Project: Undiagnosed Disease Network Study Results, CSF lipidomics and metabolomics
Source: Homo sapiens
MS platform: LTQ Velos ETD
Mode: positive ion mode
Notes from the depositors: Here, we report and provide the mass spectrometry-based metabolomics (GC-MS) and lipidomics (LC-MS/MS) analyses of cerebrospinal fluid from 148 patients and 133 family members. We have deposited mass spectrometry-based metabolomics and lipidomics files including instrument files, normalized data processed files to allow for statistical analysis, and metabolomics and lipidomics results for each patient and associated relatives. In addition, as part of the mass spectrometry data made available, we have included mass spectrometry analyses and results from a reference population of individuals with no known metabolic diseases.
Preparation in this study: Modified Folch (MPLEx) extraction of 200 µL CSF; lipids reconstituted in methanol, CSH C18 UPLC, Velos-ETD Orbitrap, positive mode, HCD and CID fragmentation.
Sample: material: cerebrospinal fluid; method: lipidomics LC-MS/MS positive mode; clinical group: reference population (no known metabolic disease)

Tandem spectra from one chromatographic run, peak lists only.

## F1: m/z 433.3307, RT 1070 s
- 85.1053 (47)
- 99.0901 (17)
- 127.1431 (74)
- 141.1013 (83)
- 148.9764 (25)
- 167.0670 (4)
- 275.0693 (100)
- 289.2266 (92)
- 293.1333 (31)
- 307.1671 (25)
- 320.9408 (3)
- 323.0031 (3)
- 348.3718 (2)
- 373.0599 (7)
- 375.0184 (4)
- 397.3264 (10)
- 415.4029 (13)
- 416.3751 (13)

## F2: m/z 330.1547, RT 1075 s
- 145.1259 (41)
- 186.1087 (100)
- 207.2038 (30)
- 229.0642 (6)
- 245.0835 (10)
- 255.2987 (9)
- 256.2314 (16)
- 257.1073 (7)
- 258.1436 (12)
- 268.3169 (54)
- 271.3022 (8)
- 272.3045 (25)
- 273.1829 (11)
- 285.2906 (6)
- 294.0787 (12)
- 295.2199 (9)
- 312.3068 (42)
- 313.2289 (24)

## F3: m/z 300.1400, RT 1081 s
- 168.0546 (4)
- 184.1267 (5)
- 187.9946 (4)
- 197.9491 (4)
- 207.2520 (6)
- 212.1820 (6)
- 214.9702 (12)
- 226.0119 (6)
- 240.1541 (43)
- 245.1289 (9)
- 259.0723 (11)
- 263.9436 (20)
- 265.0945 (14)
- 272.1712 (5)
- 281.2683 (7)
- 282.2603 (66)
- 283.1838 (100)
- 285.0123 (4)

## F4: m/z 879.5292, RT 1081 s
- 147.1169 (1)
- 181.0263 (7)
- 245.0942 (1)
- 283.1098 (3)
- 313.1202 (14)
- 339.1725 (1)
- 369.1830 (22)
- 391.2248 (16)
- 501.1450 (1)
- 523.3190 (3)
- 557.2075 (23)
- 579.3817 (100)
- 580.3883 (3)
- 613.2694 (53)
- 614.2812 (1)
- 669.3320 (30)
- 823.4633 (2)
- 879.5297 (1)

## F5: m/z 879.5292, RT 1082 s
- 579.3423 (100)
- 580.0446 (2)
- 613.2138 (9)
- 669.2974 (25)
- 823.3912 (29)

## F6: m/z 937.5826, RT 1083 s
- 676.6484 (17)
- 677.6432 (12)
- 817.0445 (9)
- 821.5430 (22)
- 823.6208 (12)
- 852.1558 (20)
- 876.7019 (10)
- 877.7570 (10)
- 878.7682 (27)
- 879.5074 (100)
- 880.4610 (15)
- 888.4588 (9)
- 900.7120 (13)
- 901.5252 (16)
- 902.4115 (9)
- 918.8929 (10)
- 919.7869 (21)
- 937.5890 (67)

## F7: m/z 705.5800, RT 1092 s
- 125.0001 (2)
- 184.0734 (100)
- 185.0770 (27)
- 186.0777 (11)

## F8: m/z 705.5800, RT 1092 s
- 184.0544 (100)
- 185.0423 (29)
- 186.0302 (13)
- 686.7525 (4)
- 687.5900 (14)

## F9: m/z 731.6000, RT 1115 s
- 184.0240 (100)
- 185.0412 (19)
- 186.0383 (6)
- 237.0312 (2)
- 681.2927 (1)
- 682.1706 (18)
- 712.6073 (2)
- 713.5634 (9)

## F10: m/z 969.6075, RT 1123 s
- 189.0315 (3)
- 241.0628 (2)
- 245.0938 (13)
- 281.2472 (5)
- 301.1556 (2)
- 311.2581 (23)
- 312.2625 (1)
- 401.2086 (25)
- 402.2112 (2)
- 611.4068 (100)
- 612.4115 (13)
- 701.3611 (2)
- 831.6520 (2)

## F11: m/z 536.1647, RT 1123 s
- 147.0657 (22)
- 149.0449 (36)
- 167.0555 (2)
- 207.0328 (2)
- 221.0845 (13)
- 223.0638 (8)
- 225.0428 (3)
- 239.0951 (2)
- 281.0512 (100)
- 299.0620 (40)
- 326.9660 (17)
- 341.0179 (14)
- 344.9767 (12)
- 355.0700 (2)
- 359.0287 (6)
- 399.0056 (1)
- 415.0370 (34)
- 503.1080 (1)

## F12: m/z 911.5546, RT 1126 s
- 189.0312 (12)
- 213.0524 (1)
- 241.0624 (5)
- 245.0938 (34)
- 281.2475 (11)
- 301.1562 (4)
- 311.2581 (40)
- 345.1451 (1)
- 371.1987 (1)
- 401.2087 (49)
- 555.3461 (1)
- 611.4068 (100)

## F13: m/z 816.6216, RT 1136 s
- 133.0851 (5)
- 146.9820 (10)
- 152.9213 (4)
- 184.0735 (29)
- 207.1497 (4)
- 225.8276 (4)
- 262.2531 (32)
- 267.0366 (5)
- 277.9654 (5)
- 443.2530 (6)
- 478.3301 (45)
- 502.3302 (100)
- 523.3518 (5)
- 597.4849 (6)
- 811.3532 (6)

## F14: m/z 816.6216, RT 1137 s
- 262.2906 (10)
- 478.3914 (37)
- 502.3398 (100)
- 504.4435 (6)
- 560.2529 (4)
- 633.5913 (9)
- 636.7740 (24)
- 654.6237 (11)
- 675.5596 (28)
- 756.6171 (10)
- 757.5749 (16)
- 758.6290 (47)
- 780.6960 (34)
- 781.7328 (21)
- 797.7711 (17)
- 798.7414 (33)
- 799.6672 (23)
- 800.7460 (4)

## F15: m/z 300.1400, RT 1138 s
- 168.1625 (43)
- 170.1882 (12)
- 207.0991 (25)
- 209.2549 (19)
- 214.8668 (11)
- 224.2013 (14)
- 226.2284 (18)
- 229.2412 (11)
- 232.1576 (31)
- 240.2999 (42)
- 241.0327 (13)
- 241.9186 (12)
- 245.0234 (10)
- 253.1389 (13)
- 272.2518 (11)
- 282.2687 (100)
- 283.2277 (40)
- 291.7790 (12)

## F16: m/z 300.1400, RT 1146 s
- 111.0093 (6)
- 164.1422 (3)
- 168.0905 (4)
- 200.1574 (1)
- 210.2102 (2)
- 215.0916 (1)
- 232.1074 (6)
- 240.0102 (8)
- 240.9871 (7)
- 245.0123 (5)
- 256.2075 (4)
- 257.2163 (2)
- 257.9649 (1)
- 269.1969 (1)
- 270.2817 (1)
- 282.2304 (14)
- 283.3146 (26)
- 300.1366 (100)

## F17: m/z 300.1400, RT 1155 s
- 58.9414 (2)
- 106.0934 (10)
- 113.0422 (15)
- 119.0244 (2)
- 168.1111 (9)
- 169.1406 (7)
- 176.2273 (5)
- 180.0568 (12)
- 198.0561 (3)
- 214.8680 (2)
- 239.9767 (22)
- 242.1923 (10)
- 243.9741 (5)
- 264.8526 (4)
- 270.1455 (11)
- 283.2378 (100)
- 285.2561 (6)

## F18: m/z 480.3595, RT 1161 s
- 115.0635 (1)
- 151.0062 (2)
- 168.0160 (100)
- 224.0653 (22)
- 407.2957 (2)
- 424.2152 (23)

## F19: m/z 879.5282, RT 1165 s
- 181.0263 (9)
- 245.0941 (2)
- 283.1097 (3)
- 313.1203 (17)
- 314.1242 (2)
- 369.1831 (27)
- 370.1864 (3)
- 391.2249 (19)
- 392.2285 (3)
- 523.3191 (3)
- 557.2077 (25)
- 558.2101 (5)
- 579.3818 (100)
- 580.3853 (26)
- 613.2697 (55)
- 614.2735 (12)
- 669.3323 (30)
- 670.3371 (8)

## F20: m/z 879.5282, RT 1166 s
- 579.4224 (100)
- 580.4424 (2)
- 613.2724 (10)
- 669.3396 (29)
- 823.4624 (29)

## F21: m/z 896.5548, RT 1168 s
- 640.2462 (1)
- 768.6475 (8)
- 780.4612 (6)
- 806.5761 (1)
- 811.8623 (1)
- 836.6817 (2)
- 837.4811 (2)
- 838.6727 (3)
- 840.5875 (1)
- 860.8400 (2)
- 867.5572 (1)
- 877.8426 (2)
- 878.9588 (12)
- 879.5937 (100)

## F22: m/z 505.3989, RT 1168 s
- 167.9805 (13)
- 385.3881 (12)
- 387.2469 (8)
- 390.1711 (7)
- 391.3717 (7)
- 407.2786 (27)
- 445.2799 (22)
- 446.2864 (15)
- 447.2507 (9)
- 448.2755 (10)
- 463.5267 (11)
- 469.2350 (11)
- 487.4189 (55)
- 488.5249 (30)
- 494.4057 (13)
- 496.9260 (43)
- 497.5927 (43)
- 505.3944 (100)

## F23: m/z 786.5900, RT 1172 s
- 184.0292 (100)
- 185.0258 (26)
- 185.9936 (9)
- 727.4979 (2)
- 768.6234 (2)

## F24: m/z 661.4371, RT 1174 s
- 437.1885 (4)
- 493.2508 (35)
- 549.3131 (99)
- 605.3757 (100)
- 661.4388 (39)

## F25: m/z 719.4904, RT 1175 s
- 184.0449 (100)
- 185.0380 (9)
- 441.3079 (2)
- 539.5305 (1)
- 601.4520 (4)
- 659.4919 (3)
- 661.0786 (5)
- 661.8159 (2)
- 676.4255 (1)
- 683.4592 (2)
- 700.6509 (1)
- 701.6273 (6)
- 702.5659 (3)

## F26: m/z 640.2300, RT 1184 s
- 207.0449 (3)
- 222.9786 (1)
- 237.0539 (100)
- 311.0330 (14)
- 355.0966 (3)
- 369.1832 (2)
- 371.0507 (13)
- 385.1767 (5)
- 445.0532 (2)
- 459.0684 (4)
- 519.1033 (2)
- 533.0938 (2)
- 623.4381 (1)

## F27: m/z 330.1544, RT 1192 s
- 83.0440 (7)
- 130.0309 (9)
- 145.0732 (32)
- 148.1486 (8)
- 186.0656 (100)
- 207.1368 (34)
- 237.2451 (9)
- 256.3201 (8)
- 257.8005 (16)
- 267.2294 (8)
- 268.2681 (66)
- 269.3146 (27)
- 270.1789 (74)
- 271.2528 (12)
- 272.1168 (24)
- 311.2669 (19)
- 312.2469 (63)
- 313.1995 (29)

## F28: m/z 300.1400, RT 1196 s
- 95.0827 (3)
- 104.1224 (8)
- 108.0691 (6)
- 129.1641 (27)
- 168.2018 (18)
- 180.2327 (5)
- 203.1873 (20)
- 216.2703 (27)
- 223.0212 (10)
- 227.2676 (7)
- 239.1285 (8)
- 240.2189 (32)
- 241.1751 (3)
- 244.0673 (11)
- 268.2198 (13)
- 272.1382 (14)
- 275.0473 (9)
- 283.2885 (100)

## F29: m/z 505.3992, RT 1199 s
- 168.1371 (97)
- 192.2290 (9)
- 224.2129 (30)
- 297.2058 (9)
- 353.2771 (17)
- 385.2842 (24)
- 417.0449 (21)
- 442.2595 (9)
- 445.2435 (25)
- 446.2270 (10)
- 447.2160 (18)
- 450.3649 (12)
- 469.5256 (10)
- 486.6537 (14)
- 487.4460 (63)
- 488.2895 (56)
- 488.8987 (8)
- 496.9537 (100)

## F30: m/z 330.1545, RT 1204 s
- 186.0081 (100)
- 207.1534 (19)
- 213.0901 (10)
- 215.1404 (6)
- 230.0853 (5)
- 256.3196 (17)
- 258.2433 (18)
- 268.2392 (57)
- 269.3317 (14)
- 270.2305 (76)
- 271.2066 (6)
- 272.1689 (21)
- 284.1317 (6)
- 294.2942 (10)
- 308.1792 (7)
- 311.2945 (23)
- 312.1660 (41)
- 313.1470 (31)

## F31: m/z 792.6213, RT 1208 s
- 104.1067 (20)
- 124.9993 (4)
- 146.9826 (4)
- 184.0733 (100)
- 252.2683 (8)
- 264.2684 (100)
- 275.9724 (3)
- 282.2794 (10)
- 327.0814 (3)
- 385.7855 (3)
- 419.2580 (4)
- 454.9249 (4)
- 478.3295 (52)
- 479.3317 (5)
- 551.5185 (3)
- 614.6230 (4)
- 619.6485 (3)
- 674.9144 (3)

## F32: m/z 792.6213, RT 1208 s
- 184.0571 (12)
- 264.2165 (39)
- 478.3099 (91)
- 479.3364 (7)
- 526.3185 (3)
- 536.2635 (4)
- 612.5926 (85)
- 614.5256 (5)
- 630.5635 (31)
- 651.5480 (54)
- 664.0387 (28)
- 665.0410 (5)
- 733.5710 (6)
- 734.5494 (100)
- 756.5861 (31)
- 757.6205 (9)
- 763.0259 (4)
- 774.5683 (55)

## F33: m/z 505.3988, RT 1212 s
- 168.0124 (12)
- 198.9364 (8)
- 210.1427 (5)
- 249.1526 (6)
- 259.1501 (6)
- 335.2137 (6)
- 365.1529 (8)
- 386.7240 (5)
- 405.2945 (7)
- 427.4735 (8)
- 437.2423 (8)
- 446.1549 (45)
- 447.2081 (22)
- 450.2859 (8)
- 474.8451 (10)
- 487.4175 (58)
- 488.4170 (52)
- 497.0565 (100)

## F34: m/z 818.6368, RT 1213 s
- 98.8903 (4)
- 146.9811 (8)
- 184.0728 (32)
- 207.7636 (4)
- 250.2531 (11)
- 262.2528 (100)
- 264.2686 (30)
- 280.2640 (8)
- 292.7344 (4)
- 337.3987 (4)
- 372.7776 (4)
- 381.4105 (4)
- 464.3607 (4)
- 471.5767 (4)
- 478.3291 (25)
- 504.3463 (31)
- 727.6625 (4)
- 737.1537 (4)

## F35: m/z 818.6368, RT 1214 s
- 262.2205 (15)
- 264.2993 (4)
- 478.3931 (11)
- 504.3038 (16)
- 506.5764 (2)
- 562.2023 (2)
- 626.6869 (4)
- 638.6790 (48)
- 640.7630 (7)
- 656.6843 (18)
- 675.7865 (2)
- 758.6075 (11)
- 759.5047 (6)
- 760.5976 (100)
- 782.6749 (7)
- 783.6731 (3)
- 789.1000 (3)
- 801.6548 (2)

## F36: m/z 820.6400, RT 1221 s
- 184.0714 (26)
- 478.3549 (6)
- 479.2704 (1)
- 480.3643 (2)
- 504.4742 (17)
- 505.4273 (4)
- 549.5408 (1)
- 617.4498 (1)
- 637.5625 (2)
- 651.5023 (6)
- 761.0994 (2)
- 761.7539 (11)
- 762.6417 (50)
- 782.6418 (100)
- 783.7308 (32)
- 784.6150 (2)
- 802.7103 (1)
- 803.6844 (6)

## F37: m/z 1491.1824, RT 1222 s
- 713.6464 (2)
- 731.6294 (58)
- 732.6256 (19)
- 745.6139 (4)
- 746.7423 (1)
- 760.6287 (81)
- 761.6082 (28)
- 774.6454 (9)
- 775.6302 (4)
- 863.7068 (1)
- 884.6338 (1)
- 914.7012 (2)
- 943.0732 (8)
- 943.7252 (100)
- 944.6617 (40)
- 1432.1055 (1)

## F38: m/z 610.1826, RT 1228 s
- 147.0658 (11)
- 149.0450 (18)
- 207.0330 (2)
- 221.0845 (44)
- 225.0431 (2)
- 239.0952 (8)
- 266.9993 (28)
- 281.0513 (34)
- 285.0098 (28)
- 299.0620 (13)
- 326.9661 (6)
- 339.0387 (2)
- 341.0177 (2)
- 344.9768 (4)
- 355.0704 (100)
- 400.9851 (24)
- 415.0371 (10)
- 418.9960 (4)

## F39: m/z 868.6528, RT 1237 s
- 146.9817 (79)
- 169.8811 (6)
- 181.0256 (6)
- 343.1961 (6)
- 504.3445 (16)
- 506.3609 (38)
- 526.3289 (100)
- 600.5073 (9)
- 603.5344 (33)
- 605.5446 (7)
- 625.5156 (63)
- 627.5295 (16)
- 649.5138 (7)
- 724.4993 (9)
- 749.5057 (30)
- 751.5155 (12)
- 808.5848 (27)
- 810.5911 (8)

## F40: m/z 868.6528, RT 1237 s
- 504.4351 (5)
- 506.4322 (9)
- 526.3489 (28)
- 584.3234 (2)
- 685.6459 (2)
- 751.6067 (1)
- 783.5994 (12)
- 808.6112 (61)
- 809.5944 (10)
- 810.6734 (57)
- 816.6897 (2)
- 830.5400 (2)
- 832.6658 (10)
- 833.6166 (5)
- 834.6736 (1)
- 850.7473 (2)
- 851.9037 (2)
- 868.6521 (100)

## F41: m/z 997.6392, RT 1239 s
- 146.9817 (2)
- 189.0311 (3)
- 241.0609 (1)
- 245.0939 (12)
- 301.1566 (3)
- 309.2782 (4)
- 339.2893 (19)
- 401.2085 (23)
- 506.3595 (3)
- 526.3286 (3)
- 627.2664 (1)
- 639.4379 (100)
- 640.4442 (2)
- 649.5117 (2)
- 701.3604 (2)

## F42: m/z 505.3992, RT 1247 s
- 151.1535 (8)
- 235.0724 (9)
- 351.1465 (12)
- 387.2644 (9)
- 403.3800 (12)
- 407.3362 (11)
- 445.3669 (27)
- 446.3404 (21)
- 447.3101 (100)
- 449.2612 (17)
- 463.2841 (13)
- 469.2826 (12)
- 487.6785 (58)
- 488.3723 (18)
- 496.7656 (43)
- 497.4408 (30)
- 498.1158 (11)
- 505.3983 (97)

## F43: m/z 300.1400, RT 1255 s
- 82.9898 (5)
- 111.0479 (4)
- 126.1439 (3)
- 171.1662 (9)
- 188.2242 (12)
- 210.2072 (5)
- 225.2447 (11)
- 241.1815 (7)
- 242.1273 (38)
- 243.0337 (12)
- 257.2365 (6)
- 258.1048 (14)
- 259.0397 (8)
- 264.2546 (4)
- 272.0950 (14)
- 281.9702 (62)
- 283.1483 (100)
- 284.2575 (8)

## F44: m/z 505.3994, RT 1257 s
- 229.7657 (6)
- 253.0593 (6)
- 329.7381 (5)
- 365.2787 (10)
- 387.2296 (13)
- 417.1745 (6)
- 445.2837 (25)
- 446.1411 (16)
- 447.2138 (33)
- 449.4470 (19)
- 463.4109 (6)
- 468.7946 (13)
- 473.1512 (7)
- 487.2994 (43)
- 488.2008 (47)
- 491.4080 (6)
- 496.8907 (49)
- 505.4047 (100)

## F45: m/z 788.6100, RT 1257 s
- 184.0462 (100)
- 185.0455 (27)
- 186.0165 (11)
- 506.3483 (3)
- 525.3355 (1)
- 664.5962 (1)
- 712.5526 (4)
- 728.4507 (1)
- 729.6830 (5)
- 730.7026 (4)
- 745.5515 (2)
- 770.5720 (1)
- 771.6841 (3)

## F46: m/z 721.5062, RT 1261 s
- 133.0861 (30)
- 146.9817 (13)
- 154.9201 (7)
- 177.1118 (7)
- 184.0733 (100)
- 185.0779 (16)
- 186.0785 (9)
- 247.2039 (13)
- 291.2325 (20)
- 363.0927 (6)
- 495.2663 (45)
- 519.2632 (6)
- 551.3295 (87)
- 552.3365 (13)
- 607.3908 (57)
- 608.3983 (13)
- 663.4533 (18)
- 669.1580 (5)

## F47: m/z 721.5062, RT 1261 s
- 184.0534 (7)
- 309.3174 (2)
- 469.3290 (2)
- 574.5643 (2)
- 581.5813 (3)
- 598.7922 (2)
- 599.6013 (5)
- 607.4017 (8)
- 661.4030 (5)
- 663.4611 (100)
- 664.4944 (22)
- 685.3098 (3)
- 686.4772 (4)
- 687.5527 (4)
- 703.5388 (5)
- 704.7236 (7)
- 705.5535 (31)
- 706.5153 (6)

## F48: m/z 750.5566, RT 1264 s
- 111.0407 (1)
- 124.9995 (3)
- 134.0319 (1)
- 178.8936 (1)
- 184.0733 (100)
- 185.0768 (22)
- 185.1897 (1)
- 186.0776 (7)
- 228.2056 (1)
- 252.8592 (1)
- 496.2535 (3)
- 499.3037 (1)
- 513.1004 (1)
- 604.5166 (1)
- 605.2586 (1)
- 623.9512 (1)
- 732.0018 (1)

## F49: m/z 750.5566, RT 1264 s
- 184.0318 (100)
- 185.1303 (23)
- 186.1589 (4)
- 364.2050 (2)
- 390.1799 (3)
- 402.4038 (2)
- 483.1920 (2)
- 609.4075 (3)
- 625.5873 (15)
- 626.5739 (7)
- 663.4597 (31)
- 664.5072 (9)
- 692.5743 (4)
- 706.4265 (2)
- 731.3533 (3)
- 732.5515 (5)
- 733.3884 (5)
- 734.0538 (3)

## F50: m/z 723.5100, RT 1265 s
- 255.1975 (2)
- 291.3496 (2)
- 292.2795 (2)
- 379.3101 (2)
- 397.2430 (2)
- 470.4341 (2)
- 599.5523 (11)
- 607.1321 (3)
- 608.2148 (5)
- 625.5902 (2)
- 638.1108 (2)
- 645.2720 (2)
- 663.4532 (50)
- 664.4791 (100)
- 687.6481 (1)
- 704.3397 (2)
- 705.4438 (15)
- 706.6100 (13)

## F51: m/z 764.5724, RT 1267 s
- 102.1276 (100)
- 184.0731 (3)
- 746.4162 (2)

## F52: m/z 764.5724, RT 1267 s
- 184.0674 (35)
- 282.1797 (11)
- 378.1407 (25)
- 404.3854 (38)
- 583.4767 (22)
- 607.3958 (12)
- 616.7586 (15)
- 623.5043 (19)
- 663.5057 (69)
- 665.0177 (13)
- 706.3212 (16)
- 722.7293 (15)
- 729.6044 (19)
- 734.0665 (13)
- 745.8231 (44)
- 746.5212 (100)
- 747.3990 (48)
- 748.5822 (27)

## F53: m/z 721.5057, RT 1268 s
- 184.1298 (100)
- 185.1323 (35)
- 284.3152 (6)
- 324.2379 (8)
- 478.3201 (9)
- 574.5853 (15)
- 636.6744 (32)
- 661.4802 (34)
- 663.4125 (41)
- 665.5241 (9)
- 685.5703 (4)

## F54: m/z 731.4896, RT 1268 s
- 124.9996 (3)
- 184.0734 (100)
- 291.7882 (2)
- 324.1082 (2)
- 327.1294 (2)
- 387.1918 (2)
- 439.2010 (5)
- 461.8599 (2)
- 495.2654 (64)
- 504.3282 (2)
- 534.7404 (3)
- 551.3286 (98)
- 607.3919 (65)
- 612.9967 (2)
- 663.4565 (15)
- 712.4916 (3)
- 731.4977 (55)

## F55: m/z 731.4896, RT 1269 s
- 184.0159 (8)
- 607.3689 (2)
- 633.4659 (1)
- 663.4243 (100)
- 664.0767 (3)
- 671.7033 (1)
- 713.6140 (4)
- 714.4769 (2)

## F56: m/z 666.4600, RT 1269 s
- 185.8629 (2)
- 234.2898 (2)
- 283.2630 (18)
- 309.2791 (18)
- 336.0150 (2)
- 414.0185 (2)
- 440.2061 (5)
- 441.2086 (13)
- 442.2114 (9)
- 495.2443 (4)
- 496.2701 (32)
- 497.2719 (100)
- 498.2750 (94)
- 552.3347 (10)
- 553.3350 (61)
- 554.3380 (93)
- 609.3936 (8)
- 610.4003 (32)

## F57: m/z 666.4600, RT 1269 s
- 552.3671 (2)
- 553.3859 (7)
- 554.3621 (12)
- 608.5938 (3)
- 609.4881 (34)
- 610.4076 (100)
- 611.0872 (3)
- 631.4792 (1)

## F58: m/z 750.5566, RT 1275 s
- 184.1527 (8)
- 185.0250 (3)
- 593.9051 (3)
- 608.6963 (4)
- 609.6459 (11)
- 625.4940 (6)
- 626.5270 (4)
- 663.4714 (4)
- 690.5912 (4)
- 691.4570 (43)
- 692.3894 (6)
- 707.6349 (6)
- 715.5790 (6)
- 731.6395 (3)
- 732.5438 (7)
- 733.5342 (11)
- 741.6456 (5)
- 750.5499 (100)

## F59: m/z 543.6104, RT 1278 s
- 115.1152 (3)
- 116.1138 (1)
- 151.0988 (4)
- 168.0815 (100)
- 169.0087 (2)
- 224.1021 (21)
- 470.5252 (3)
- 486.5533 (3)
- 487.5567 (19)
- 543.6067 (1)

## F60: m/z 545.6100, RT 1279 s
- 153.0278 (1)
- 168.0577 (39)
- 169.0610 (18)
- 170.0545 (100)
- 171.0581 (2)
- 224.1200 (1)
- 226.1169 (4)
- 545.6095 (6)
